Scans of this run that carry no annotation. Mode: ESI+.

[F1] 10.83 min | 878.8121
```
239.2365 / 3
265.2524 / 5
551.4999 / 10
577.5126 / 96
578.5230 / 4
579.5273 / 89
605.5437 / 100
861.7841 / 8
875.9921 / 6
878.8051 / 67
```

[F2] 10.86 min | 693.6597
```
147.1172 / 3
161.1322 / 3
369.3514 / 81
370.3550 / 100
```

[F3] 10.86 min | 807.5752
```
184.0740 / 14
195.0348 / 4
319.1938 / 11
319.2150 / 4
369.3510 / 17
379.2232 / 6
536.4667 / 4
747.5243 / 8
747.5658 / 53
807.5731 / 100
```

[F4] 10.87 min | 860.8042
```
561.5208 / 25
563.5345 / 57
565.5520 / 18
573.4881 / 4
575.5000 / 12
587.5353 / 67
589.5509 / 8
601.5167 / 9
843.7775 / 17
860.7960 / 100
```

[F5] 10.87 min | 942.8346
```
599.5023 / 7
601.5173 / 8
603.5276 / 7
605.5433 / 8
631.5661 / 5
643.5619 / 13
645.5754 / 17
924.9043 / 5
925.8162 / 8
942.8419 / 100
```

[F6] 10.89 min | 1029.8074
```
195.0352 / 100
603.5274 / 12
605.5477 / 12
659.5912 / 9
909.7762 / 32
909.8135 / 10
911.7867 / 9
935.7873 / 11
969.7550 / 10
969.8033 / 34
```

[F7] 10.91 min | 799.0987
```
217.0178 / 57
411.0464 / 100
605.0715 / 30
799.0945 / 16
```

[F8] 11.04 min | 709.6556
```
59.0625 / 47
133.0901 / 7
369.3595 / 7
409.3736 / 4
649.8928 / 6
691.6873 / 5
692.4577 / 5
700.9464 / 4
700.9689 / 4
709.6553 / 100
```

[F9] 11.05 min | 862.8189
```
561.5256 / 3
563.5358 / 70
565.5495 / 43
575.4994 / 10
577.5176 / 15
589.5526 / 100
591.5679 / 6
603.5302 / 4
845.7938 / 16
862.8147 / 75
```

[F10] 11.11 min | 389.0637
```
116.9682 / 28
134.9787 / 5
195.0361 / 100
371.0531 / 20
389.0653 / 6
```

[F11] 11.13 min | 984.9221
```
601.5165 / 87
603.5287 / 8
629.5478 / 18
657.5788 / 16
659.5935 / 3
685.6092 / 100
687.6248 / 91
949.8586 / 3
967.8643 / 30
981.7279 / 3
```

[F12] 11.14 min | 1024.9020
```
601.5216 / 6
677.6473 / 3
685.6142 / 5
687.6240 / 8
727.6630 / 3
939.8238 / 12
964.8179 / 9
966.8552 / 3
1007.9025 / 5
1024.9045 / 100
```

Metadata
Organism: Homo sapiens
Sample: clinical group: bipolar disorder (type I); material: fasted plasma; method: positive mode QTOF
Study: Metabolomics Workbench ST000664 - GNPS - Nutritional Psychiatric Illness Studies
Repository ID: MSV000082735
